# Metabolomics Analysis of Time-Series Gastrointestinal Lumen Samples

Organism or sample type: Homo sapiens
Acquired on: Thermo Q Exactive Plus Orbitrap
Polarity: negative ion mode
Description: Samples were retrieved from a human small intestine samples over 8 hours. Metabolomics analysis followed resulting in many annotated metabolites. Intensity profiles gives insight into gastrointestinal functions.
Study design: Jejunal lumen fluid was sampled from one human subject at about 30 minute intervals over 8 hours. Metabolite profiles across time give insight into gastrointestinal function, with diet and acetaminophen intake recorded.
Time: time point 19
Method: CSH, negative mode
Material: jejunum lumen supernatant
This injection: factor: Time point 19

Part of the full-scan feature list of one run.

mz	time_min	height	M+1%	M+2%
209.9334	5.64	9.2e4	-	-
344.1342	5.64	6.2e4	-	-
213.1338	5.65	1.5e5	-	-
387.0251	5.65	1.3e5	-	-
212.1026	5.65	1.1e5	-	-
137.0259	5.66	1.5e5	-	-
404.8961	5.66	1.2e5	-	-
447.2168	5.66	1.1e5	-	-
242.9843	5.66	9.4e4	-	-
500.9148	5.66	5.8e4	-	-
264.0156	5.66	5.8e4	-	-
288.9077	5.66	2.5e5	-	-
212.0959	5.66	1.9e5	-	-
777.5632	5.66	1.7e5	-	-
215.0806	5.66	7.2e4	-	-
156.9795	5.66	5.8e4	-	-
212.9259	5.67	2.2e5	-	-
211.2260	5.67	2.0e5	-	-
175.9516	5.67	9.3e4	-	-
409.2431	5.67	9.1e4	-	-
596.5249	5.68	3.0e5	34	-
212.0993	5.68	2.0e5	-	-
599.4994	5.68	1.2e5	-	-
196.0237	5.68	1.2e5	-	-
383.1736	5.68	5.7e4	-	-
212.0550	5.68	3.7e5	-	-
300.9111	5.68	6.0e4	-	-
212.0462	5.69	1.5e5	-	-
140.9845	5.69	6.4e4	-	-
336.9630	5.71	1.1e5	-	-
214.0645	5.71	1.5e5	-	-
292.9450	5.71	1.2e5	-	-
215.0810	5.71	1.0e5	-	-
394.2618	5.71	1.4e5	-	-
284.9895	5.71	1.2e5	-	-
279.2318	5.73	1.1e5	-	-
114.9346	5.73	9.4e4	-	-
215.0669	5.74	6.5e4	-	-
334.1056	5.74	6.2e4	-	-
212.9264	5.75	2.8e5	-	-
211.2258	5.75	2.3e5	-	-
470.2665	5.75	6.0e4	-	-
226.0897	5.75	1.2e5	-	-
409.2434	5.75	6.0e4	-	-
344.9291	5.76	1.3e5	-	-
492.3606	5.76	1.3e5	-	-
446.2221	5.76	6.0e4	-	-
143.1062	5.78	2.6e5	-	-
496.8883	5.78	9.1e4	-	-
508.3479	5.79	1.0e5	-	-
577.4129	5.80	1.1e5	-	-
156.9795	5.80	8.9e4	-	-
143.0235	5.80	7.4e4	-	-
264.0157	5.80	6.1e4	-	-
137.0260	5.80	1.6e5	-	-
213.0211	5.80	1.5e5	-	-
214.0644	5.80	1.4e5	-	-
382.9139	5.81	1.1e5	-	-
500.9147	5.81	5.8e4	-	-
445.2200	5.81	2.3e5	-	-
119.9454	5.81	9.4e4	-	-
135.0343	5.82	2.3e5	-	-
215.0811	5.82	9.8e4	-	-
119.0235	5.83	5.9e4	-	-
482.3320	5.84	1.1e5	-	-
426.9316	5.85	1.3e5	-	-
330.9988	5.85	1.4e5	-	-
297.9966	5.86	1.6e5	-	-
471.3825	5.86	5.8e4	-	-
906.6331	5.86	1.1e5	-	-
268.9002	5.86	5.9e4	-	-
212.0959	5.87	2.0e5	-	-
297.1520	5.88	5.8e4	-	-
440.9475	5.88	6.1e4	-	-
199.1692	5.89	1.3e5	-	-
486.8984	5.90	1.3e5	-	-
395.3878	5.90	1.8e5	-	-
336.9630	5.90	1.3e5	-	-
135.0343	5.91	2.4e5	-	-
595.5408	5.91	9.8e4	-	-
213.0192	5.91	1.5e5	-	-
233.9230	5.91	1.5e5	-	-
115.9191	5.91	1.1e5	-	-
209.9335	5.91	6.1e4	-	-
571.4958	5.93	1.8e5	-	-
212.1058	5.93	1.3e5	-	-
455.0124	5.94	6.2e4	-	-
242.9844	5.95	5.7e4	-	-
146.9644	5.95	1.2e5	-	-
391.3023	5.96	6.4e4	-	-
478.9316	5.96	6.0e4	-	-
212.0481	5.97	1.4e5	-	-
146.0232	5.97	1.1e5	-	-
156.9419	5.98	1.8e5	-	-
276.9420	5.98	1.4e5	-	-
118.0282	5.99	2.0e5	-	-
212.0992	5.99	2.0e5	-	-
212.0516	5.99	2.0e5	-	-
282.2509	5.99	1.3e5	-	-
215.0811	5.99	1.1e5	-	-
